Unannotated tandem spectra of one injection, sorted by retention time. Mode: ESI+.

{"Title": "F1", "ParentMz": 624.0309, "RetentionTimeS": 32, "msms": [[331.952, 17], [393.970, 29], [413.976, 20], [415.972, 18], [455.985, 24], [475.992, 24], [477.988, 49], [540.004, 116], [541.006, 16], [558.016, 46], [622.028, 1000], [624.029, 23]]}

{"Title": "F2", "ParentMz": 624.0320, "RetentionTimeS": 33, "msms": [[289.943, 10], [331.953, 12], [351.961, 11], [393.970, 27], [413.977, 19], [415.972, 18], [455.986, 25], [475.992, 27], [477.988, 47], [540.005, 112], [541.009, 17], [558.016, 48], [622.029, 1000], [624.033, 21]]}

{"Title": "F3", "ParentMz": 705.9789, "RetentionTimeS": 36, "msms": [[125.995, 146], [137.046, 109], [191.019, 113], [342.939, 111], [385.900, 97], [415.998, 208], [435.986, 95], [437.977, 92], [441.140, 132], [464.352, 102], [467.273, 95], [518.029, 104], [524.012, 134], [540.000, 99], [540.111, 166], [557.919, 99], [558.060, 109], [560.008, 115], [574.950, 97], [582.017, 187], [601.112, 95], [602.026, 1000], [603.018, 125], [603.124, 127], [604.010, 102], [622.020, 199], [629.142, 106], [637.951, 132], [649.364, 113], [665.955, 164], [685.975, 300], [686.969, 97], [688.013, 125], [690.008, 150], [691.002, 111], [705.979, 947]]}

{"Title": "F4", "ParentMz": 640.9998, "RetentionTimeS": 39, "msms": [[186.954, 155], [191.983, 201], [211.141, 210], [224.149, 155], [287.132, 160], [300.176, 251], [306.965, 169], [331.946, 164], [332.944, 169], [343.016, 210], [345.031, 210], [346.045, 164], [377.950, 169], [389.918, 178], [392.981, 242], [396.952, 173], [412.009, 233], [450.760, 247], [452.858, 301], [457.991, 242], [466.830, 187], [477.991, 205], [498.020, 173], [518.003, 265], [522.001, 233], [530.281, 169], [539.996, 256], [548.245, 160], [562.001, 329], [563.003, 178], [582.016, 173], [602.021, 1000], [605.585, 164], [622.017, 288], [637.961, 324], [641.005, 164]]}

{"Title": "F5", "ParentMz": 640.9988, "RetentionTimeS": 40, "msms": [[242.036, 158], [247.933, 143], [268.042, 139], [269.997, 147], [272.847, 131], [272.932, 201], [289.974, 212], [316.952, 208], [320.045, 197], [322.021, 228], [323.233, 151], [325.965, 178], [329.875, 170], [330.689, 182], [331.953, 131], [343.193, 162], [353.991, 166], [361.039, 147], [403.238, 135], [404.818, 158], [408.885, 139], [448.149, 143], [455.977, 158], [477.982, 189], [517.999, 154], [535.436, 147], [538.004, 259], [540.010, 216], [542.037, 178], [553.425, 139], [582.016, 270], [583.021, 154], [601.747, 154], [602.021, 1000], [603.024, 487], [622.030, 212]]}

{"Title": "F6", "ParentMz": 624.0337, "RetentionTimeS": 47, "msms": [[331.955, 16], [393.971, 26], [413.977, 20], [415.973, 18], [455.988, 25], [475.994, 28], [477.990, 44], [540.007, 115], [541.008, 15], [558.016, 39], [622.031, 1000], [624.033, 21]]}

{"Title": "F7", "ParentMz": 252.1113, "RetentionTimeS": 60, "msms": [[95.043, 79], [108.067, 68], [113.026, 75], [116.072, 82], [119.037, 152], [120.079, 66], [128.070, 61], [131.060, 86], [134.090, 63], [136.061, 1000], [136.916, 73], [136.937, 114], [137.063, 184], [138.959, 68], [140.920, 96], [145.068, 98], [151.020, 58], [154.046, 59], [155.152, 63], [156.008, 75], [159.068, 73], [163.044, 65], [163.084, 58], [175.125, 77], [179.100, 72], [184.917, 100], [185.054, 79], [186.918, 59], [191.127, 86], [194.132, 68], [195.137, 68], [196.920, 58], [198.931, 103], [203.056, 59], [209.167, 59], [216.097, 61]]}

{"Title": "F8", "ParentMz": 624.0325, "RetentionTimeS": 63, "msms": [[289.942, 12], [331.954, 15], [351.959, 11], [393.970, 28], [413.977, 17], [415.972, 17], [455.987, 27], [475.993, 28], [477.988, 48], [540.005, 112], [541.007, 14], [558.016, 41], [622.029, 1000], [624.033, 19]]}

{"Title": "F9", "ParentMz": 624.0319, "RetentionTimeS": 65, "msms": [[289.943, 10], [331.953, 15], [393.970, 29], [413.975, 18], [415.971, 18], [455.985, 22], [475.992, 27], [477.989, 42], [540.004, 118], [541.007, 14], [558.014, 36], [622.028, 1000], [624.031, 21]]}

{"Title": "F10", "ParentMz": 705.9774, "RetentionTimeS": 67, "msms": [[117.032, 47], [125.988, 46], [393.956, 44], [459.006, 57], [493.914, 48], [515.974, 52], [518.019, 82], [519.998, 64], [527.968, 55], [538.010, 52], [540.015, 90], [542.991, 45], [555.935, 65], [562.006, 85], [582.014, 175], [602.021, 715], [602.545, 65], [602.590, 68], [603.022, 95], [604.017, 55], [622.024, 85], [629.947, 57], [639.966, 46], [644.001, 47], [657.839, 49], [657.975, 50], [658.978, 53], [659.981, 57], [665.969, 94], [669.989, 85], [672.039, 74], [685.974, 301], [686.153, 49], [689.016, 49], [690.000, 197], [705.980, 1000]]}

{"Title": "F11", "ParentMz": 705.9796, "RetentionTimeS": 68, "msms": [[191.903, 76], [292.924, 58], [335.924, 84], [391.992, 64], [409.094, 82], [533.131, 57], [538.016, 76], [539.325, 79], [540.006, 104], [542.004, 61], [562.013, 82], [573.982, 69], [582.016, 235], [583.017, 84], [597.979, 58], [599.971, 57], [602.021, 1000], [603.026, 194], [604.430, 58], [606.112, 61], [622.038, 66], [623.052, 95], [625.871, 57], [638.984, 57], [640.976, 64], [649.996, 59], [650.034, 58], [665.966, 82], [668.007, 65], [670.989, 95], [677.997, 77], [685.961, 188], [690.006, 166], [703.965, 61], [703.998, 76], [705.983, 784]]}

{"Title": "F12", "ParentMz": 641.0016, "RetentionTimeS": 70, "msms": [[240.935, 131], [287.996, 176], [309.954, 141], [317.962, 128], [318.868, 109], [318.967, 122], [331.681, 141], [371.977, 122], [373.961, 135], [393.984, 115], [414.965, 128], [422.105, 128], [422.940, 119], [455.984, 115], [457.733, 109], [461.091, 237], [477.977, 144], [491.654, 131], [513.938, 119], [518.005, 106], [539.999, 205], [543.999, 109], [554.048, 138], [562.009, 147], [563.024, 122], [582.011, 144], [583.055, 109], [602.021, 1000], [603.021, 196], [604.032, 128], [605.052, 160], [619.958, 160], [620.045, 115], [622.036, 208], [622.784, 109], [623.043, 112]]}

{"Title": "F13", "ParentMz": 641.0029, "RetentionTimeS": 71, "msms": [[191.961, 112], [254.910, 93], [258.011, 140], [270.001, 107], [279.105, 86], [288.026, 90], [290.938, 86], [292.924, 90], [299.766, 86], [323.232, 157], [334.922, 135], [337.136, 100], [338.863, 97], [353.953, 86], [366.863, 86], [371.959, 104], [434.253, 90], [472.234, 97], [473.506, 97], [475.975, 88], [519.997, 150], [538.010, 100], [539.131, 135], [540.020, 95], [558.032, 114], [562.010, 100], [582.012, 185], [586.659, 90], [599.976, 154], [602.020, 1000], [603.025, 230], [615.968, 102], [620.004, 133], [620.050, 183], [631.525, 161], [637.976, 150]]}

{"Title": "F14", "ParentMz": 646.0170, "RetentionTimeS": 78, "msms": [[261.041, 32], [293.003, 21], [304.044, 21], [316.704, 29], [339.212, 25], [355.187, 27], [437.953, 22], [453.982, 23], [454.826, 23], [525.960, 24], [538.084, 26], [555.099, 22], [558.706, 36], [569.492, 26], [607.375, 21], [622.020, 39], [631.111, 22], [643.900, 101], [644.009, 1000], [644.317, 22], [646.009, 38], [646.021, 51]]}

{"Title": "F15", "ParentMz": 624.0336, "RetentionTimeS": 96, "msms": [[289.943, 11], [331.955, 16], [351.961, 11], [393.971, 32], [413.977, 21], [415.972, 16], [455.987, 22], [457.981, 10], [475.994, 32], [477.990, 50], [540.006, 113], [541.008, 16], [558.016, 40], [622.030, 1000], [624.033, 23]]}

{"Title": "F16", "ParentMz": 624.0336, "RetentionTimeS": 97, "msms": [[331.954, 17], [351.961, 13], [393.971, 31], [413.976, 14], [415.972, 17], [455.987, 26], [475.993, 31], [477.989, 48], [540.006, 124], [541.009, 16], [558.016, 39], [622.031, 1000], [624.033, 21]]}

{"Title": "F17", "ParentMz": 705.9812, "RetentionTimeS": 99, "msms": [[248.993, 59], [322.063, 48], [332.943, 55], [349.954, 37], [353.096, 41], [369.961, 46], [381.965, 46], [430.946, 49], [455.991, 77], [497.989, 52], [518.002, 136], [518.065, 38], [538.010, 118], [540.004, 111], [562.005, 44], [563.489, 40], [580.773, 40], [582.017, 122], [583.003, 50], [602.020, 567], [602.278, 40], [603.025, 120], [617.968, 41], [621.990, 61], [637.988, 52], [644.010, 92], [652.781, 40], [657.982, 93], [658.101, 43], [659.986, 59], [661.976, 50], [665.979, 64], [685.977, 168], [690.350, 40], [703.997, 39], [705.978, 1000]]}

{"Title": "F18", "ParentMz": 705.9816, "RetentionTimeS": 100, "msms": [[206.028, 73], [210.970, 45], [240.942, 75], [288.936, 51], [329.951, 52], [331.962, 50], [404.651, 45], [413.984, 66], [435.981, 45], [452.850, 73], [455.990, 105], [511.938, 57], [518.004, 83], [520.007, 59], [538.017, 73], [539.830, 49], [539.995, 94], [562.015, 76], [575.952, 50], [582.026, 241], [591.971, 51], [602.022, 818], [603.021, 149], [604.030, 116], [618.966, 62], [622.032, 100], [637.969, 47], [639.959, 78], [644.003, 94], [659.988, 50], [665.982, 74], [677.988, 73], [685.976, 240], [686.964, 83], [690.003, 80], [705.979, 1000]]}

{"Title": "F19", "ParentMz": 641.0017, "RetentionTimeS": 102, "msms": [[123.955, 76], [155.021, 96], [208.015, 84], [248.978, 113], [252.938, 92], [286.937, 78], [290.003, 103], [290.932, 119], [315.989, 117], [351.987, 103], [361.017, 113], [373.946, 121], [393.116, 72], [394.076, 88], [459.981, 78], [478.013, 90], [518.002, 76], [522.007, 88], [540.002, 90], [542.006, 76], [557.178, 78], [557.958, 164], [558.696, 105], [579.965, 72], [597.953, 101], [598.700, 94], [602.019, 1000], [603.019, 242], [619.986, 105], [623.039, 76], [625.763, 76], [637.973, 209], [639.493, 96]]}

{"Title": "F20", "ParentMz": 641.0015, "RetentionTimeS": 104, "msms": [[191.969, 135], [230.981, 124], [260.045, 127], [270.940, 122], [295.193, 111], [299.990, 105], [310.999, 111], [329.951, 108], [330.005, 154], [330.943, 170], [331.152, 130], [333.946, 119], [337.977, 105], [349.980, 130], [373.973, 122], [435.975, 108], [455.991, 208], [477.707, 108], [489.268, 195], [516.526, 157], [518.011, 127], [519.008, 116], [538.008, 138], [540.004, 435], [542.002, 181], [562.011, 241], [580.232, 132], [583.020, 103], [594.416, 114], [602.019, 1000], [602.098, 135], [603.021, 276], [618.962, 138], [619.976, 138], [622.022, 151], [637.976, 135]]}

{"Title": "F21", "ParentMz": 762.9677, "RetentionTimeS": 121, "msms": [[290.943, 140], [396.020, 123], [413.508, 140], [425.898, 118], [489.923, 130], [504.903, 106], [538.029, 125], [539.997, 482], [556.968, 116], [564.041, 132], [582.017, 111], [602.017, 551], [622.034, 206], [635.934, 121], [649.986, 156], [657.950, 109], [675.955, 277], [677.957, 1000], [678.964, 166], [679.986, 151], [693.951, 151], [695.971, 638], [696.975, 177], [697.938, 151], [697.978, 106], [705.968, 128], [713.968, 331], [721.954, 310], [722.964, 302], [738.974, 116], [739.960, 809], [740.973, 298], [741.967, 161], [742.978, 125], [743.971, 111], [757.963, 125]]}

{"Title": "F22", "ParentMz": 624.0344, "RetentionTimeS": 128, "msms": [[289.944, 11], [331.955, 20], [351.961, 11], [393.971, 27], [413.978, 16], [415.974, 17], [455.987, 25], [475.995, 28], [477.990, 46], [540.007, 113], [541.009, 16], [558.017, 47], [622.031, 1000], [624.034, 20]]}

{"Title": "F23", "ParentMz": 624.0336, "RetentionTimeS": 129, "msms": [[289.944, 11], [331.954, 17], [351.960, 12], [393.971, 29], [413.977, 18], [415.972, 17], [455.986, 18], [475.994, 26], [477.990, 49], [540.006, 125], [541.008, 17], [558.016, 41], [622.031, 1000], [624.035, 20]]}

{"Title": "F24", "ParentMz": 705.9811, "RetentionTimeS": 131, "msms": [[268.988, 44], [323.977, 42], [373.974, 52], [415.956, 49], [415.984, 57], [431.918, 41], [435.287, 51], [455.989, 50], [501.896, 64], [518.006, 160], [529.947, 53], [533.964, 51], [539.997, 98], [540.998, 46], [562.017, 47], [563.012, 48], [576.968, 44], [582.018, 125], [583.021, 42], [602.023, 770], [602.191, 40], [603.020, 154], [619.963, 106], [620.154, 53], [622.031, 115], [637.997, 67], [639.968, 47], [644.005, 100], [645.026, 67], [657.983, 46], [669.997, 50], [677.976, 57], [685.973, 184], [688.002, 69], [703.977, 48], [705.981, 1000]]}

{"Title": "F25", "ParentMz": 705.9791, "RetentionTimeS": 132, "msms": [[125.990, 60], [226.925, 50], [281.965, 53], [283.032, 47], [333.997, 59], [412.991, 60], [502.010, 55], [510.919, 61], [517.999, 151], [520.232, 48], [535.957, 69], [538.014, 70], [540.005, 83], [540.999, 53], [542.013, 75], [545.995, 55], [553.962, 49], [559.565, 49], [562.012, 76], [573.987, 50], [574.984, 50], [582.013, 136], [583.018, 86], [598.012, 60], [602.019, 797], [603.023, 70], [622.023, 108], [644.022, 158], [657.970, 54], [666.970, 51], [685.975, 97], [686.219, 57], [687.977, 60], [689.996, 95], [703.991, 92], [705.979, 1000]]}

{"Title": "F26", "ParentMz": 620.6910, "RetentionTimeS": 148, "msms": [[125.990, 40], [247.934, 31], [267.941, 31], [269.936, 64], [274.932, 43], [287.947, 51], [289.944, 82], [290.928, 52], [291.939, 60], [309.954, 25], [329.960, 36], [331.954, 131], [333.952, 30], [349.964, 41], [351.959, 97], [352.944, 39], [353.957, 39], [371.968, 25], [373.966, 52], [393.971, 214], [395.966, 40], [413.977, 124], [414.967, 28], [415.972, 148], [416.963, 28], [455.988, 179], [457.983, 83], [475.994, 231], [477.989, 385], [478.987, 46], [495.998, 26], [540.006, 1000], [541.009, 111], [558.016, 333], [559.016, 45], [602.026, 27]]}

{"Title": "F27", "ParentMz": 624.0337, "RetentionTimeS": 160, "msms": [[331.954, 15], [351.962, 12], [393.971, 30], [413.976, 25], [415.973, 19], [455.988, 23], [475.994, 25], [477.989, 51], [540.006, 121], [541.008, 14], [558.016, 41], [622.030, 1000], [624.033, 22]]}

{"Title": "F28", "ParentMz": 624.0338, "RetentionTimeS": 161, "msms": [[331.954, 13], [351.959, 12], [393.971, 30], [413.977, 18], [415.973, 16], [455.986, 25], [475.993, 28], [477.989, 47], [540.006, 109], [541.009, 15], [558.016, 36], [622.030, 1000], [624.033, 19]]}

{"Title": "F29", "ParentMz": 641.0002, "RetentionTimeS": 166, "msms": [[112.008, 116], [122.991, 96], [255.129, 170], [264.036, 103], [304.023, 112], [333.071, 94], [341.242, 109], [354.935, 103], [394.948, 91], [412.874, 112], [415.986, 138], [466.160, 107], [473.684, 118], [476.009, 94], [518.005, 138], [538.020, 163], [539.999, 214], [542.041, 125], [542.245, 91], [543.265, 123], [550.545, 100], [562.009, 98], [582.014, 174], [583.012, 125], [586.891, 116], [598.962, 179], [602.019, 1000], [603.026, 288], [603.266, 94], [604.053, 94], [618.039, 103], [621.354, 94], [622.021, 94], [637.355, 109], [637.952, 103], [641.009, 103]]}

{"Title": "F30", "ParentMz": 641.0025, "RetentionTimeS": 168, "msms": [[177.100, 208], [191.956, 153], [207.060, 169], [212.908, 161], [230.931, 161], [286.997, 165], [289.985, 208], [291.931, 174], [310.182, 157], [310.989, 153], [312.109, 169], [321.061, 182], [330.997, 178], [354.159, 191], [380.062, 178], [398.842, 182], [399.761, 174], [418.942, 153], [446.906, 153], [453.981, 182], [477.985, 153], [480.443, 157], [516.143, 174], [520.038, 199], [540.014, 318], [562.010, 157], [582.032, 313], [582.997, 153], [584.993, 182], [600.171, 186], [602.021, 1000], [603.027, 610], [620.962, 169], [622.017, 246], [637.976, 186], [638.275, 153]]}

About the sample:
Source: Homo sapiens
Acquired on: maXis
Material: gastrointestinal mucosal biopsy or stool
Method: organic extract, maXis
Dataset: Human dataset
Accession: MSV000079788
